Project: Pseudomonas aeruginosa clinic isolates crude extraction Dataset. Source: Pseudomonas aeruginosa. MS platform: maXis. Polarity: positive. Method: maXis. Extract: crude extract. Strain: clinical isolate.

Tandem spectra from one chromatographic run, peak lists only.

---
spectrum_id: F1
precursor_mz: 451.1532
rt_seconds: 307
mz: [147.0142, 165.0255, 175.0129, 275.0583, 292.8988, 314.1175, 331.1227, 332.1259, 339.0257, 370.8630, 377.0813, 395.0840, 409.1633, 410.1667]
height: [0.32, 0.71, 0.82, 0.29, 0.30, 0.19, 1.00, 0.27, 0.21, 0.22, 0.21, 0.38, 0.37, 0.29]

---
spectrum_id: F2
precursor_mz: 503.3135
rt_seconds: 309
mz: [244.1622, 245.1656, 258.1449, 260.1567, 261.1588]
height: [1.00, 0.16, 0.04, 0.55, 0.13]

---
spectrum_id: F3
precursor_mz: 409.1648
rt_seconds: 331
mz: [176.0657, 256.8736, 275.1349, 316.8485, 320.8901, 321.2009, 322.2052, 332.8460, 339.2102, 340.2135, 352.8631, 357.2228, 370.8667, 409.1646]
height: [0.16, 0.12, 0.12, 0.15, 0.12, 0.41, 0.22, 0.12, 0.39, 0.19, 0.29, 0.13, 0.14, 1.00]

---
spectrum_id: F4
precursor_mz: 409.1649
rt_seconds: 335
mz: [214.9174, 233.9343, 274.8873, 310.9071, 321.2052, 322.2029, 339.2130, 340.2122, 350.8647, 352.8576, 368.8795, 370.8742, 405.0005, 409.1666]
height: [0.08, 0.08, 0.15, 0.13, 0.23, 0.10, 0.33, 0.15, 0.10, 0.09, 0.09, 0.13, 0.09, 1.00]

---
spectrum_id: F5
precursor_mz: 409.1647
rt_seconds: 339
mz: [116.0731, 256.8790, 292.8946, 310.9049, 321.2019, 322.2028, 334.8498, 339.2099, 340.2179, 349.6621, 352.8605, 357.2193, 370.8734, 409.1644]
height: [0.08, 0.09, 0.09, 0.13, 0.28, 0.26, 0.11, 0.34, 0.12, 0.09, 0.14, 0.19, 0.11, 1.00]

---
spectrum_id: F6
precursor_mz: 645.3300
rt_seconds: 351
mz: [211.1216, 244.1155, 289.1223, 315.0960, 316.1045, 339.2074, 353.2197, 457.1888, 475.2049, 487.1764, 499.2709, 500.2820, 580.7477, 645.3296]
height: [0.05, 0.06, 0.04, 0.23, 0.04, 0.09, 0.29, 0.06, 0.08, 0.04, 0.18, 0.04, 0.04, 1.00]

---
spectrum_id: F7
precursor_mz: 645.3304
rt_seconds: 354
mz: [129.0563, 162.0675, 183.0934, 315.0977, 339.2113, 353.2207, 354.2313, 362.1081, 468.8042, 475.1997, 499.2714, 504.2366, 566.9396, 645.3283]
height: [0.05, 0.05, 0.05, 0.11, 0.07, 0.24, 0.11, 0.05, 0.05, 0.07, 0.20, 0.06, 0.05, 1.00]

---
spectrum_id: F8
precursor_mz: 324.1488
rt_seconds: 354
mz: [127.8299, 129.0471, 135.1131, 139.0046, 139.1055, 199.0186, 200.0200, 201.0203, 215.9932, 223.0541, 284.8867, 300.9152, 316.0042, 321.2173]
height: [0.08, 0.08, 0.10, 0.12, 0.09, 1.00, 0.10, 0.09, 0.08, 0.09, 0.10, 0.09, 0.09, 0.10]

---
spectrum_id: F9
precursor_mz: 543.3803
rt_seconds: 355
mz: [210.1286, 270.1774, 271.1815, 272.1938, 272.2841, 273.1974, 286.1727, 288.1865, 289.1887, 373.1734, 386.4721, 395.4782, 451.4802, 490.8139]
height: [0.05, 0.37, 0.12, 1.00, 0.04, 0.22, 0.04, 0.21, 0.07, 0.03, 0.08, 0.04, 0.05, 0.03]

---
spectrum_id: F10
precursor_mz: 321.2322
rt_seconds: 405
mz: [140.1114, 159.0635, 160.0697, 166.9931, 171.0296, 172.0685, 184.0686, 185.0776, 198.0855, 199.0922, 224.1010, 225.1052, 227.0844, 245.0995]
height: [0.16, 0.54, 0.26, 0.17, 0.27, 0.69, 0.49, 0.51, 1.00, 0.30, 0.18, 0.16, 0.23, 0.23]

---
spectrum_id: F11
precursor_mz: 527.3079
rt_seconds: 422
mz: [153.1226, 169.0400, 187.0522, 211.1243, 286.1794, 315.1827, 355.1360, 357.1808, 358.1848, 381.2533, 382.2540, 383.2543, 509.3039, 527.3069]
height: [0.05, 0.04, 0.08, 0.39, 0.04, 0.04, 0.04, 0.36, 0.04, 0.60, 0.13, 0.04, 0.07, 1.00]

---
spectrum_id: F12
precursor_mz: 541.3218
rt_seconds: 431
mz: [129.0502, 187.0522, 211.1244, 212.1286, 225.1402, 343.1640, 357.1801, 358.1874, 371.1949, 386.4727, 395.2684, 396.2731, 539.3624, 541.3222]
height: [0.05, 0.06, 0.17, 0.10, 0.16, 0.05, 0.22, 0.08, 0.20, 0.05, 0.50, 0.15, 0.06, 1.00]

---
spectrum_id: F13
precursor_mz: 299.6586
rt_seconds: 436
mz: [98.9732, 149.1280, 158.9887, 167.0295, 170.9867, 203.0187, 209.0771, 223.0935, 227.0504, 241.1059, 245.1001, 259.1175, 261.1214, 287.1119]
height: [0.63, 0.62, 0.49, 0.45, 0.51, 0.75, 0.57, 0.99, 0.48, 0.56, 0.53, 1.00, 0.49, 0.49]

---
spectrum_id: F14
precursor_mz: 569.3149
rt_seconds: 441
mz: [211.0518, 211.1238, 219.9016, 226.9416, 267.1859, 277.1048, 288.1849, 301.8924, 381.2499, 382.2560, 399.1898, 400.2009, 567.3432, 569.3136]
height: [0.22, 0.28, 0.09, 0.10, 0.10, 0.10, 0.14, 0.08, 0.49, 0.10, 0.47, 0.14, 0.10, 1.00]

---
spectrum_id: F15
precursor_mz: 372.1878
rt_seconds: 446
mz: [116.0088, 157.0494, 173.0044, 197.0614, 203.0176, 203.0387, 253.1078, 255.1152, 330.1226, 331.2547, 354.8774, 355.4284, 364.2460, 370.2644]
height: [0.13, 0.12, 0.21, 0.12, 0.14, 0.13, 0.13, 0.24, 0.13, 0.12, 0.15, 0.13, 0.14, 1.00]

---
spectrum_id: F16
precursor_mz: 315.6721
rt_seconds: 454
mz: [129.0506, 157.1915, 173.0044, 185.0084, 203.0174, 209.0801, 210.0833, 227.0918, 237.1084, 245.0253, 245.0986, 255.1213, 273.1282, 313.1936]
height: [0.50, 0.38, 0.43, 0.52, 0.37, 0.48, 0.61, 0.64, 0.65, 0.40, 1.00, 0.84, 0.43, 0.41]

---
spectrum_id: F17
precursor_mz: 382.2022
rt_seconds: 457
mz: [135.1136, 185.0041, 231.1210, 251.0373, 255.1162, 265.1372, 269.0391, 273.0197, 273.1242, 289.0784, 291.0312, 318.0134, 339.2085, 340.1614]
height: [0.24, 0.20, 0.23, 0.26, 0.17, 0.20, 0.19, 1.00, 0.19, 0.14, 0.17, 0.15, 0.15, 0.14]

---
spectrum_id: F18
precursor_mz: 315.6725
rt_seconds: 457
mz: [97.9221, 135.8753, 172.0690, 175.9733, 185.1454, 186.0477, 201.0739, 203.0503, 214.0711, 271.1213, 287.1101, 300.8979, 313.1867, 313.6760]
height: [0.62, 0.63, 0.62, 0.59, 0.68, 0.77, 0.59, 1.00, 0.63, 0.63, 0.65, 0.77, 0.82, 0.64]

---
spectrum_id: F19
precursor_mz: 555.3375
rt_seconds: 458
mz: [171.0582, 211.1239, 212.1246, 357.1761, 358.1793, 385.2108, 386.2156, 409.2821, 410.2852, 535.3141, 536.3215, 537.3242, 539.3053, 555.3376]
height: [0.08, 0.27, 0.09, 0.31, 0.11, 0.14, 0.08, 0.50, 0.18, 0.11, 0.09, 0.09, 0.08, 1.00]

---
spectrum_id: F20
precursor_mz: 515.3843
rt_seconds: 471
mz: [231.1367, 281.1790, 311.1798, 348.7329, 350.0826, 350.2455, 350.7514, 351.2494, 354.1995, 359.2523, 375.6848, 417.8206, 420.8592, 473.3285]
height: [0.14, 0.10, 0.09, 0.11, 0.09, 1.00, 0.57, 0.12, 0.10, 0.13, 0.10, 0.08, 0.09, 0.09]

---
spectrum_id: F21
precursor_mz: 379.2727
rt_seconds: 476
mz: [112.9887, 131.0007, 134.0015, 154.9427, 201.0204, 213.2251, 218.8881, 254.8628, 272.8731, 293.1725, 310.8817, 339.2110, 340.0000, 342.7600]
height: [0.69, 0.65, 0.62, 0.59, 0.71, 0.83, 0.64, 0.58, 0.62, 1.00, 0.63, 0.74, 0.63, 0.62]

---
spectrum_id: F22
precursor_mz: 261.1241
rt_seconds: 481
mz: [76.9018, 79.8974, 106.9817, 130.0660, 141.9846, 146.0536, 147.0658, 175.0574, 176.0642, 187.0583, 188.0676, 201.0697, 219.9281, 254.9486]
height: [0.08, 0.09, 0.09, 0.08, 0.07, 0.11, 0.12, 1.00, 0.21, 0.08, 0.12, 0.08, 0.08, 0.08]

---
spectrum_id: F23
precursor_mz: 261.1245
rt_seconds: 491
mz: [79.0180, 130.0659, 147.0670, 147.1043, 159.0699, 175.0572, 176.0634, 188.0636, 200.9164, 205.1075, 218.9322, 236.9467, 244.9118, 247.1271]
height: [0.08, 0.11, 0.18, 0.09, 0.18, 1.00, 0.23, 0.22, 0.12, 0.10, 0.11, 0.10, 0.09, 0.09]

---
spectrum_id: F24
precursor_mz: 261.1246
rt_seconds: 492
mz: [55.9678, 100.0096, 101.9866, 111.0625, 119.0665, 130.0626, 147.0650, 161.0428, 175.0571, 176.0643, 186.0993, 188.0657, 200.9242, 219.0765]
height: [0.10, 0.09, 0.09, 0.09, 0.08, 0.18, 0.46, 0.09, 1.00, 0.17, 0.09, 0.21, 0.11, 0.09]

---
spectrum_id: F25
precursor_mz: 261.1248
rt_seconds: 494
mz: [134.9356, 147.0664, 148.1023, 168.8179, 175.0580, 175.1010, 176.0619, 188.0669, 189.0744, 200.9076, 235.9295, 242.1476, 252.9580, 261.1280]
height: [0.10, 0.13, 0.10, 0.09, 1.00, 0.11, 0.24, 0.16, 0.16, 0.12, 0.09, 0.09, 0.10, 0.11]

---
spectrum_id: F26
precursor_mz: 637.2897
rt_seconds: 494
mz: [202.0963, 245.0301, 337.0187, 380.8531, 427.2694, 525.1681, 526.1696, 527.1750, 581.2306, 581.3703, 582.2325, 597.7817, 599.3167, 637.2922]
height: [0.08, 0.09, 0.09, 0.09, 0.09, 0.51, 0.11, 0.12, 1.00, 0.10, 0.23, 0.09, 0.17, 0.45]

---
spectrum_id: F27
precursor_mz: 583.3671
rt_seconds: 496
mz: [188.0580, 239.1582, 286.1700, 288.1897, 384.8111, 406.9554, 413.2496, 421.2468, 437.3097, 449.1440, 449.8482, 458.7383, 564.3444, 583.3674]
height: [0.15, 0.36, 0.23, 0.22, 0.17, 0.14, 0.22, 0.14, 0.37, 0.15, 0.14, 0.14, 0.15, 1.00]

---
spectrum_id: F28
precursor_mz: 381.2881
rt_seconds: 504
mz: [130.9977, 231.1348, 287.0697, 295.1855, 296.1866, 297.2227, 313.1985, 314.1996, 324.1006, 331.1542, 331.2061, 332.2125, 349.2150, 360.2341]
height: [0.16, 0.11, 0.09, 1.00, 0.25, 0.11, 0.79, 0.21, 0.11, 0.12, 0.94, 0.39, 0.11, 0.15]

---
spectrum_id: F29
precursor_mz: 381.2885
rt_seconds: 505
mz: [130.9963, 244.9958, 259.1196, 295.1847, 296.1985, 313.1955, 314.1995, 323.2180, 331.2051, 332.2084, 335.2145, 339.2166, 341.2252, 359.2463]
height: [0.25, 0.15, 0.19, 0.62, 0.20, 1.00, 0.40, 0.20, 0.93, 0.20, 0.22, 0.16, 0.30, 0.26]

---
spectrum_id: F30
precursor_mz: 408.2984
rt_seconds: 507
mz: [96.1021, 119.1121, 119.9428, 168.8696, 229.7700, 301.1386, 321.2019, 322.2013, 324.9426, 339.2121, 340.2163, 341.2095, 357.2253, 358.2307]
height: [0.09, 0.08, 0.08, 0.08, 0.08, 0.08, 0.55, 0.18, 0.09, 1.00, 0.24, 0.11, 0.22, 0.08]

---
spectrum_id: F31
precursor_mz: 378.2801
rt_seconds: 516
mz: [129.9843, 137.1349, 223.1492, 239.0947, 240.9064, 245.1528, 251.1517, 290.8905, 319.9957, 321.2043, 323.2167, 341.2267, 345.2280, 378.2776]
height: [0.56, 0.57, 0.52, 0.56, 0.56, 0.62, 0.52, 0.55, 0.56, 0.64, 1.00, 0.89, 0.56, 0.89]

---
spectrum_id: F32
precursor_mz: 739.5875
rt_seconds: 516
mz: [251.1643, 266.2309, 365.1196, 380.9191, 381.2873, 382.2878, 383.2890, 385.2216, 386.2287, 393.1392, 519.6524, 552.1101, 572.4896, 612.3370]
height: [0.05, 0.05, 0.05, 0.05, 1.00, 0.31, 0.09, 0.11, 0.08, 0.05, 0.06, 0.06, 0.06, 0.05]

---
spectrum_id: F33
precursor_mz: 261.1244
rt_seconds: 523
mz: [109.9876, 111.9698, 112.9913, 123.8428, 130.9972, 146.0496, 158.8116, 175.0578, 176.0624, 187.0514, 188.0653, 189.0824, 234.1108, 248.1222]
height: [0.07, 0.07, 0.08, 0.08, 0.13, 0.08, 0.08, 1.00, 0.07, 0.12, 0.12, 0.07, 0.08, 0.08]

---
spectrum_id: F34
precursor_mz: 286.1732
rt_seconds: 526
mz: [146.0573, 147.0604, 174.0496, 175.0580, 176.0639, 184.0692, 186.0503, 187.0542, 188.0643, 189.0724, 200.0653, 202.0795, 215.0860, 286.1716]
height: [0.16, 0.07, 0.09, 0.48, 0.07, 0.05, 1.00, 0.13, 0.22, 0.13, 0.06, 0.12, 0.05, 0.50]

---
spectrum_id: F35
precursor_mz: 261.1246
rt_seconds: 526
mz: [146.0523, 147.0633, 149.0066, 153.0496, 174.9800, 175.0586, 176.0623, 186.0857, 187.0529, 188.0646, 222.1252, 237.1028, 242.1585, 256.9609]
height: [0.15, 0.08, 0.08, 0.09, 0.12, 1.00, 0.26, 0.09, 0.11, 0.27, 0.10, 0.10, 0.08, 0.09]

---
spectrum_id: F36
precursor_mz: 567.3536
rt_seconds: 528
mz: [141.8448, 226.9470, 237.2254, 273.8893, 277.1703, 278.1745, 279.1857, 313.1715, 326.1467, 327.1515, 328.1584, 329.1619, 416.1432, 423.8883]
height: [0.04, 0.06, 0.04, 0.04, 1.00, 0.23, 0.13, 0.06, 0.05, 0.60, 0.05, 0.10, 0.05, 0.04]

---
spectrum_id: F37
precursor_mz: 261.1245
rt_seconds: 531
mz: [75.9905, 113.9570, 133.0500, 147.0624, 148.0757, 172.0482, 175.0577, 176.0622, 186.0423, 187.0572, 188.0659, 227.1214, 245.1048, 261.1279]
height: [0.11, 0.10, 0.10, 0.18, 0.13, 0.09, 1.00, 0.42, 0.09, 0.10, 0.25, 0.09, 0.10, 0.17]

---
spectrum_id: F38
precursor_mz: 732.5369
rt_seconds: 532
mz: [184.0698, 226.8218, 322.3009, 429.2699, 576.8955, 589.4920, 590.5081, 591.5189, 592.5198, 593.5233, 594.2999, 687.5938, 729.5078, 729.9790]
height: [0.11, 0.08, 0.09, 0.09, 0.10, 0.10, 0.15, 1.00, 0.47, 0.17, 0.10, 0.08, 0.09, 0.08]

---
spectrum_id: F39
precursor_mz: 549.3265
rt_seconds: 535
mz: [167.0670, 183.0565, 185.0743, 225.0796, 239.1137, 281.1279, 313.2642, 379.2004, 419.2245, 437.2059, 489.3094, 491.3192, 546.4462, 549.3256]
height: [0.35, 0.34, 0.47, 0.29, 0.42, 0.28, 0.50, 0.47, 0.37, 0.27, 0.39, 0.25, 0.25, 1.00]

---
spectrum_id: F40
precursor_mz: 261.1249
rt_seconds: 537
mz: [89.1224, 109.1029, 118.0616, 126.9678, 131.0683, 168.0564, 174.0530, 175.0566, 176.0598, 188.0685, 215.8792, 245.1110, 248.1253, 261.1282]
height: [0.12, 0.13, 0.11, 0.11, 0.12, 0.11, 0.12, 1.00, 0.16, 0.18, 0.12, 0.12, 0.16, 0.20]

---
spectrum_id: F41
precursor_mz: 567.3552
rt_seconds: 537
mz: [226.9453, 277.1704, 278.1708, 279.1838, 280.1934, 286.1709, 311.2886, 313.1734, 314.1800, 327.1532, 328.1508, 390.8470, 532.3381, 567.3472]
height: [0.09, 1.00, 0.17, 0.09, 0.06, 0.07, 0.04, 0.12, 0.05, 0.59, 0.09, 0.06, 0.06, 0.05]

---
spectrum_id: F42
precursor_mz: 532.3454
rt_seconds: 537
mz: [144.0708, 154.1268, 200.9245, 220.9322, 255.1515, 262.9308, 265.9648, 340.1834, 376.2132, 399.2351, 412.0794, 415.7740, 512.3862, 532.3445]
height: [0.13, 0.06, 0.07, 0.07, 0.07, 0.08, 0.07, 0.07, 0.07, 0.06, 0.07, 0.07, 0.07, 1.00]

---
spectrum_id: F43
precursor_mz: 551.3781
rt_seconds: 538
mz: [125.1299, 173.0750, 184.0644, 207.8656, 243.0756, 339.2156, 370.8697, 380.2556, 381.2104, 469.8255, 490.3117, 512.0989, 549.3247, 551.3762]
height: [0.15, 0.15, 0.15, 0.15, 0.16, 0.15, 0.17, 0.16, 0.14, 0.15, 0.21, 0.15, 0.20, 1.00]

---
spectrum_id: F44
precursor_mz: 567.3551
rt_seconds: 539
mz: [158.9605, 226.9479, 277.1726, 278.1747, 279.1845, 285.2696, 286.1732, 313.1734, 327.1539, 328.1560, 329.1662, 532.8562, 565.3540, 567.3519]
height: [0.16, 0.26, 1.00, 0.12, 0.70, 0.13, 0.21, 0.14, 0.41, 0.15, 0.28, 0.19, 0.11, 0.20]

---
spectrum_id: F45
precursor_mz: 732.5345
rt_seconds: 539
mz: [146.9789, 225.9868, 239.2307, 261.2467, 279.2524, 313.2700, 479.2756, 527.1715, 575.4896, 589.2533, 589.5061, 591.5198, 592.5233, 593.5259]
height: [0.10, 0.09, 0.09, 0.10, 0.09, 0.16, 0.09, 0.10, 0.12, 0.09, 0.30, 1.00, 0.78, 0.23]

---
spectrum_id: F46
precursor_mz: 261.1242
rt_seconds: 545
mz: [84.1173, 130.0750, 145.0896, 146.0545, 147.0644, 159.0599, 168.9161, 175.0575, 176.0631, 183.0646, 187.0534, 188.0644, 258.8411, 259.1356]
height: [0.07, 0.09, 0.07, 0.14, 0.17, 0.07, 0.07, 1.00, 0.15, 0.07, 0.08, 0.16, 0.07, 0.08]

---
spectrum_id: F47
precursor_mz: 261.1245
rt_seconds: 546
mz: [57.9523, 100.0295, 146.0576, 147.0634, 170.0581, 170.8423, 171.0530, 175.0578, 188.0656, 189.0800, 190.0874, 202.0859, 206.8746, 245.1142]
height: [0.10, 0.09, 0.14, 0.16, 0.08, 0.08, 0.08, 1.00, 0.08, 0.08, 0.09, 0.09, 0.09, 0.12]

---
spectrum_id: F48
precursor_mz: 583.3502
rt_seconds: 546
mz: [223.1581, 267.1079, 287.0091, 298.2265, 308.9069, 312.8792, 329.2389, 330.8770, 390.8552, 415.1619, 446.7949, 505.3024, 537.2004, 583.3521]
height: [0.05, 0.06, 0.05, 0.06, 0.07, 0.08, 0.08, 0.05, 0.06, 0.09, 0.08, 0.05, 0.05, 1.00]

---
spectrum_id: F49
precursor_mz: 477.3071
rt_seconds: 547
mz: [153.0502, 179.9668, 235.0522, 244.9087, 253.0635, 296.2238, 337.2805, 359.2373, 365.1826, 366.1829, 417.2890, 474.3013, 474.3807, 477.3068]
height: [0.38, 0.07, 0.18, 0.07, 0.18, 0.09, 0.07, 0.08, 0.67, 0.09, 0.11, 0.07, 0.10, 1.00]

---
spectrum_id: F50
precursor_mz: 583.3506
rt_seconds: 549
mz: [181.0865, 214.0071, 219.9281, 269.0130, 277.1725, 296.9878, 327.2162, 372.4342, 382.8159, 401.1859, 443.7310, 450.8064, 462.7986, 583.3499]
height: [0.08, 0.08, 0.08, 0.09, 0.08, 0.08, 0.09, 0.07, 0.09, 0.09, 0.08, 0.09, 0.07, 1.00]

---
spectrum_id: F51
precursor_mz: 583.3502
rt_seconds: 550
mz: [106.9508, 242.9185, 269.0130, 281.1339, 308.9012, 314.8784, 330.8770, 343.1404, 410.9375, 450.1689, 450.8106, 522.3425, 581.4957, 583.3518]
height: [0.12, 0.16, 0.10, 0.20, 0.10, 0.14, 0.13, 0.13, 0.11, 0.10, 0.12, 0.23, 0.11, 1.00]

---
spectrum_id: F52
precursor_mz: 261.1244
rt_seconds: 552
mz: [86.8871, 107.9652, 109.8500, 122.1355, 134.0533, 146.0568, 147.0657, 175.0569, 176.0659, 188.0641, 214.8809, 246.1086, 247.1143, 259.1196]
height: [0.12, 0.15, 0.14, 0.13, 0.12, 0.16, 0.52, 1.00, 0.22, 0.48, 0.12, 0.12, 0.12, 0.12]

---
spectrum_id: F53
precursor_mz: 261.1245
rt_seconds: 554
mz: [105.9800, 117.8866, 130.0070, 133.0454, 133.0982, 147.0653, 175.0581, 188.0672, 189.0786, 231.0864, 248.1235, 254.9359, 259.1420, 261.1277]
height: [0.12, 0.12, 0.10, 0.16, 0.10, 0.14, 1.00, 0.41, 0.11, 0.11, 0.10, 0.10, 0.11, 0.18]

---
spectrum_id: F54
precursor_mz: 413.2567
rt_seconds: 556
mz: [152.0203, 153.1160, 171.0001, 172.0038, 186.0504, 189.0102, 240.9189, 300.8358, 300.8807, 301.1314, 302.3695, 319.1494, 411.3328, 413.2521]
height: [0.16, 0.14, 0.60, 0.18, 0.12, 0.91, 0.12, 0.14, 0.32, 1.00, 0.13, 0.15, 0.13, 0.74]

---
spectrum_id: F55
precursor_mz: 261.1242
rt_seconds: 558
mz: [90.9569, 126.8468, 130.0614, 147.0647, 175.0573, 176.0605, 177.0704, 188.0651, 216.1336, 224.7983, 244.0969, 245.1079, 248.1265, 261.1226]
height: [0.11, 0.11, 0.10, 0.24, 1.00, 0.10, 0.11, 0.19, 0.12, 0.15, 0.10, 0.11, 0.23, 0.30]

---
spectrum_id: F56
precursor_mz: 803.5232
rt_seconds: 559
mz: [187.1427, 294.9278, 384.9672, 391.3154, 413.2537, 414.2578, 415.2628, 418.2599, 437.1811, 438.1934, 465.1765, 629.2659, 800.2762, 801.2753]
height: [0.17, 0.27, 0.21, 0.18, 1.00, 0.26, 0.22, 0.22, 0.50, 0.21, 0.18, 0.17, 0.17, 0.28]

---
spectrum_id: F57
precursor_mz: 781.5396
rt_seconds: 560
mz: [190.9302, 226.9436, 381.1133, 389.3034, 391.2721, 392.2787, 407.2484, 413.2561, 414.2591, 415.2591, 421.0446, 422.5175, 466.8539, 778.5461]
height: [0.08, 0.14, 0.07, 0.08, 1.00, 0.26, 0.11, 0.81, 0.26, 0.10, 0.12, 0.08, 0.09, 0.08]

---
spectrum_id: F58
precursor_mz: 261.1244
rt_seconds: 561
mz: [132.0744, 133.0569, 145.9895, 146.0558, 147.0647, 158.0530, 174.0497, 175.0572, 176.0606, 178.8797, 188.0666, 189.0669, 190.0792, 218.1883]
height: [0.08, 0.08, 0.08, 0.13, 0.13, 0.12, 0.08, 1.00, 0.20, 0.09, 0.22, 0.17, 0.09, 0.11]

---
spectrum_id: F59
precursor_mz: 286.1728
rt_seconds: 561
mz: [146.0558, 147.0626, 174.0515, 175.0578, 176.0633, 184.0725, 186.0493, 187.0529, 188.0649, 189.0715, 200.0659, 201.0729, 202.0820, 286.1718]
height: [0.22, 0.11, 0.20, 0.64, 0.11, 0.07, 1.00, 0.13, 0.34, 0.12, 0.14, 0.08, 0.15, 0.63]

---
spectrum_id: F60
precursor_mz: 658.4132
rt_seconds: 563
mz: [246.1429, 292.1468, 320.8502, 330.0576, 386.8310, 438.7173, 478.7967, 486.2769, 501.7986, 551.7830, 568.8405, 577.1583, 598.3923, 658.4109]
height: [0.15, 0.25, 0.29, 0.18, 0.15, 0.16, 0.16, 0.20, 0.16, 0.17, 0.15, 0.15, 0.23, 1.00]

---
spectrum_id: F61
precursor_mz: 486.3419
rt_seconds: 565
mz: [217.0733, 300.2290, 302.8817, 308.8908, 313.2640, 359.2637, 366.8853, 374.2243, 419.6563, 445.3181, 483.8018, 484.2482, 484.3664, 486.3408]
height: [0.12, 0.14, 0.11, 0.12, 0.12, 0.11, 0.12, 0.50, 0.11, 0.16, 0.10, 0.12, 0.10, 1.00]

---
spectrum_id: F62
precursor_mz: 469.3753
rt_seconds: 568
mz: [129.9843, 149.0559, 222.8996, 254.2401, 262.8825, 282.2373, 320.9179, 339.1057, 368.2276, 416.7318, 437.1232, 453.5260, 467.3025, 469.3738]
height: [0.05, 0.06, 0.06, 0.07, 0.05, 0.09, 0.06, 0.06, 0.06, 0.06, 0.06, 0.06, 0.05, 1.00]

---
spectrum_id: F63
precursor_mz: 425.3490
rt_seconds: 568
mz: [166.9983, 222.9026, 223.9075, 240.9138, 280.9047, 297.1592, 297.1832, 301.7473, 332.3888, 338.8640, 360.8488, 407.4250, 423.2088, 425.3498]
height: [0.04, 0.04, 0.05, 0.05, 0.08, 0.04, 0.04, 0.04, 0.05, 0.05, 0.05, 0.05, 0.04, 1.00]

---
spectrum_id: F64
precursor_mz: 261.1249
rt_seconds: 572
mz: [49.0643, 62.0249, 83.9277, 142.8534, 147.0592, 168.0796, 175.0586, 184.0725, 188.0655, 218.8646, 246.1225, 247.1283, 249.0787, 261.1222]
height: [0.14, 0.12, 0.15, 0.12, 0.29, 0.15, 1.00, 0.13, 0.24, 0.12, 0.12, 0.14, 0.11, 0.33]

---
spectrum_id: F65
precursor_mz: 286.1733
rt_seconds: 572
mz: [146.0560, 147.0607, 163.0557, 174.0492, 175.0580, 176.0639, 184.0711, 186.0502, 187.0519, 188.0650, 189.0728, 200.0668, 202.0802, 286.1717]
height: [0.22, 0.08, 0.09, 0.12, 0.75, 0.07, 0.07, 1.00, 0.18, 0.27, 0.07, 0.08, 0.12, 0.57]

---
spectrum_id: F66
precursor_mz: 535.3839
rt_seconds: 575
mz: [158.9596, 173.0724, 188.1399, 223.1223, 226.9446, 314.2764, 329.2378, 361.0356, 382.0419, 460.2604, 486.0839, 488.3230, 520.4145, 535.3836]
height: [0.24, 0.13, 0.14, 0.37, 0.15, 0.15, 0.20, 0.15, 0.14, 0.14, 0.16, 0.15, 0.15, 1.00]

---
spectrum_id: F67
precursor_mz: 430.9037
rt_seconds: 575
mz: [90.9854, 97.0835, 158.9583, 185.0371, 226.9459, 227.9495, 255.3108, 300.8703, 316.1186, 322.8557, 344.6776, 366.0818, 406.9635, 429.3137]
height: [0.15, 0.09, 1.00, 0.09, 0.22, 0.09, 0.10, 0.09, 0.10, 0.09, 0.09, 0.10, 0.08, 0.18]

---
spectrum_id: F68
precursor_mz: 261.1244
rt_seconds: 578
mz: [79.0038, 126.9140, 144.0445, 147.0635, 159.0614, 162.0439, 175.0585, 176.0651, 188.0667, 228.0727, 245.1142, 247.1218, 259.1388, 261.1272]
height: [0.15, 0.19, 0.14, 0.40, 0.14, 0.13, 1.00, 0.22, 0.29, 0.13, 0.15, 0.13, 0.13, 0.29]

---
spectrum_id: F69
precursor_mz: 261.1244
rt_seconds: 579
mz: [103.0459, 107.9570, 118.0335, 118.9255, 148.0650, 162.8577, 172.0847, 175.0581, 176.0603, 188.0659, 189.0763, 233.1137, 248.1257, 261.1252]
height: [0.20, 0.21, 0.20, 0.20, 0.18, 0.18, 0.18, 1.00, 0.33, 0.65, 0.20, 0.18, 0.32, 0.54]

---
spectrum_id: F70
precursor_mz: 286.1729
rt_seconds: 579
mz: [114.9053, 146.0557, 174.0513, 175.0577, 176.0674, 186.0497, 187.0517, 188.0660, 189.0731, 200.0635, 201.0691, 202.0832, 214.0790, 286.1726]
height: [0.06, 0.14, 0.15, 0.70, 0.07, 1.00, 0.11, 0.24, 0.12, 0.21, 0.11, 0.13, 0.10, 0.59]

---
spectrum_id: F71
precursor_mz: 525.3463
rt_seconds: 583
mz: [235.1606, 263.1913, 284.1307, 285.1414, 286.1443, 287.1340, 312.1636, 313.1732, 314.1767, 315.1756, 525.3424]
height: [0.16, 0.13, 0.03, 0.96, 0.20, 0.11, 0.06, 1.00, 0.19, 0.05, 0.34]

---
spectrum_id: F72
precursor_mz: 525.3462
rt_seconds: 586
mz: [260.1611, 263.1914, 285.0042, 285.1414, 286.1441, 287.1432, 313.1732, 314.1801, 315.1758, 322.8592, 344.8511, 408.2163, 435.8972, 525.3445]
height: [0.08, 0.19, 0.07, 1.00, 0.24, 0.16, 0.93, 0.24, 0.16, 0.10, 0.09, 0.07, 0.07, 0.27]

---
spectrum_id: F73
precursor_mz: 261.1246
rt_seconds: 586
mz: [130.0637, 147.0648, 148.0612, 159.0599, 173.9186, 175.0570, 176.0622, 188.0654, 189.0741, 192.0946, 196.0988, 225.9509, 246.1023, 261.1233]
height: [0.09, 0.13, 0.09, 0.10, 0.10, 1.00, 0.29, 0.13, 0.10, 0.10, 0.10, 0.09, 0.10, 0.26]

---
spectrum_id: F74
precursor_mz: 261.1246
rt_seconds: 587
mz: [95.9014, 146.0541, 147.0626, 155.1037, 174.0551, 175.0591, 176.0583, 187.0529, 188.0653, 245.1072, 246.1679, 248.8779, 259.1269, 261.1261]
height: [0.18, 0.16, 0.35, 0.16, 0.17, 1.00, 0.31, 0.17, 0.24, 0.22, 0.16, 0.18, 0.16, 0.38]

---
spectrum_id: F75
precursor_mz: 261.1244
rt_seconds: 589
mz: [48.0414, 64.0080, 146.0544, 147.0628, 154.0650, 175.0579, 176.0571, 184.0725, 188.0645, 188.1208, 189.0765, 245.1128, 248.1253, 261.1240]
height: [0.12, 0.13, 0.12, 0.21, 0.17, 1.00, 0.12, 0.12, 0.20, 0.11, 0.15, 0.18, 0.11, 0.29]

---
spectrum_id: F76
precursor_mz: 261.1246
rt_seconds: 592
mz: [59.0629, 103.0701, 147.0620, 158.0538, 175.0195, 175.0582, 176.0668, 186.0492, 188.0643, 189.0728, 190.0792, 247.0112, 248.1266, 261.1230]
height: [0.10, 0.11, 0.11, 0.10, 0.12, 1.00, 0.28, 0.16, 0.35, 0.12, 0.24, 0.12, 0.12, 0.23]

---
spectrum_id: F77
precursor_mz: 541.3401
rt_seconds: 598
mz: [162.0160, 200.9453, 262.1864, 285.1520, 312.3037, 366.1808, 373.1639, 379.1510, 472.3237, 490.8095, 512.0854, 516.8315, 539.4571, 541.3404]
height: [0.03, 0.05, 0.04, 0.04, 0.04, 0.04, 0.04, 0.04, 0.04, 0.04, 0.04, 0.04, 0.04, 1.00]

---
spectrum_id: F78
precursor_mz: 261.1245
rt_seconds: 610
mz: [48.9626, 146.0616, 147.0633, 159.0649, 162.0515, 174.9563, 175.0587, 176.1211, 188.0698, 189.0756, 217.0586, 245.1145, 249.1195, 261.1260]
height: [0.18, 0.15, 0.14, 0.23, 0.15, 0.14, 1.00, 0.16, 0.25, 0.14, 0.15, 0.14, 0.15, 0.35]

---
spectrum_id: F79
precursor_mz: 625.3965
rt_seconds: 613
mz: [226.9442, 313.1719, 314.1789, 335.2120, 336.2135, 337.2148, 385.1939, 386.1942, 625.3953]
height: [0.09, 0.10, 0.04, 1.00, 0.28, 0.03, 0.28, 0.05, 0.10]

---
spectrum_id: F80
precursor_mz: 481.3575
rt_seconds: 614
mz: [66.0919, 140.9494, 162.9415, 207.1665, 241.1537, 263.1915, 264.1957, 294.1768, 312.1654, 313.1735, 396.4195, 458.2869, 479.4411, 481.3544]
height: [0.10, 0.11, 0.10, 0.16, 0.11, 0.68, 0.18, 0.10, 0.10, 0.48, 0.11, 0.10, 0.10, 1.00]

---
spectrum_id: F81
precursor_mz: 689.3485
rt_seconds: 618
mz: [84.0790, 158.0945, 161.1028, 190.1313, 263.1898, 264.1956, 313.1727, 314.1750, 315.1776, 442.4080, 553.3745, 554.3790, 555.3760, 556.3760]
height: [0.05, 0.08, 0.08, 0.05, 0.12, 0.05, 0.52, 0.17, 0.11, 0.05, 1.00, 0.45, 0.14, 0.09]

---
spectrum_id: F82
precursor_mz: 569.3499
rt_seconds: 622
mz: [73.0103, 90.9721, 151.1411, 158.9604, 159.9607, 203.2346, 226.9450, 239.1378, 309.0887, 390.8386, 429.4018, 462.3196, 566.3763, 567.3424]
height: [0.11, 0.14, 0.12, 0.50, 0.14, 0.13, 1.00, 0.10, 0.12, 0.12, 0.12, 0.13, 0.13, 0.12]

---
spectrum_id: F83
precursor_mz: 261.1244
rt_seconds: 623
mz: [126.8535, 134.8571, 146.0552, 147.0606, 175.0575, 176.0624, 186.0477, 189.0748, 205.9402, 230.0927, 245.1009, 245.1183, 248.1254, 261.1211]
height: [0.14, 0.13, 0.23, 0.17, 1.00, 0.20, 0.13, 0.26, 0.16, 0.13, 0.14, 0.15, 0.14, 0.33]

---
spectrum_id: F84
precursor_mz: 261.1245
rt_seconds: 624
mz: [146.0568, 147.0636, 160.0731, 175.0567, 177.0648, 188.0679, 189.0659, 206.0860, 218.9382, 235.1040, 245.1179, 248.1266, 248.1504, 261.1228]
height: [0.14, 0.17, 0.14, 1.00, 0.19, 0.19, 0.23, 0.14, 0.14, 0.15, 0.15, 0.14, 0.19, 0.75]

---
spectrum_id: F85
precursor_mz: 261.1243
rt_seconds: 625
mz: [62.0171, 147.0645, 174.7985, 175.0591, 176.0585, 186.0559, 188.0643, 189.0692, 189.1398, 190.0874, 197.1028, 201.0683, 248.1271, 261.1261]
height: [0.19, 0.19, 0.21, 1.00, 0.30, 0.22, 0.43, 0.19, 0.24, 0.23, 0.22, 0.27, 0.21, 0.64]

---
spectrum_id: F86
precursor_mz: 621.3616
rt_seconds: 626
mz: [141.0972, 226.9424, 230.9262, 263.1909, 291.1891, 313.1722, 314.1769, 335.2198, 352.2034, 483.7712, 553.3766, 554.3794, 555.3739, 619.3511]
height: [0.05, 0.05, 0.05, 0.10, 0.05, 1.00, 0.19, 0.05, 0.05, 0.05, 0.87, 0.22, 0.11, 0.05]

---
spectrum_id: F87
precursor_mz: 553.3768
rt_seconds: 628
mz: [263.1904, 313.1730, 314.1758, 315.1716, 553.3768]
height: [0.07, 1.00, 0.20, 0.04, 0.20]

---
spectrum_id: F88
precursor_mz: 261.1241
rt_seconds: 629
mz: [76.0182, 146.0570, 158.0606, 175.0584, 176.0621, 186.0504, 188.0648, 190.0573, 200.0711, 234.1023, 246.1117, 248.1410, 248.9940, 261.1263]
height: [0.21, 0.17, 0.16, 1.00, 0.28, 0.15, 0.23, 0.17, 0.14, 0.17, 0.15, 0.14, 0.15, 0.79]

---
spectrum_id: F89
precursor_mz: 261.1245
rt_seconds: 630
mz: [105.9821, 146.0510, 147.0637, 148.0588, 175.0567, 176.0577, 182.8574, 188.0632, 189.0741, 224.1338, 233.1169, 248.1230, 248.9720, 261.1229]
height: [0.12, 0.13, 0.17, 0.16, 1.00, 0.26, 0.19, 0.37, 0.12, 0.14, 0.13, 0.40, 0.15, 0.38]

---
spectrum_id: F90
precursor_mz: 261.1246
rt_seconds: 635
mz: [98.8573, 130.0637, 136.0447, 144.0422, 147.0637, 148.0661, 158.0531, 175.0580, 176.0578, 188.0681, 237.0005, 247.1305, 248.1202, 261.1269]
height: [0.10, 0.13, 0.10, 0.15, 0.12, 0.13, 0.11, 1.00, 0.17, 0.17, 0.12, 0.10, 0.24, 0.31]

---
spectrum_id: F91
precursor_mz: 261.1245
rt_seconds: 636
mz: [100.0455, 123.1532, 146.0568, 147.0621, 153.1677, 161.9072, 172.0717, 174.0420, 175.0579, 188.0683, 246.0961, 247.1282, 248.1247, 261.1227]
height: [0.20, 0.16, 0.18, 0.60, 0.16, 0.15, 0.17, 0.16, 1.00, 0.25, 0.16, 0.21, 0.49, 0.31]
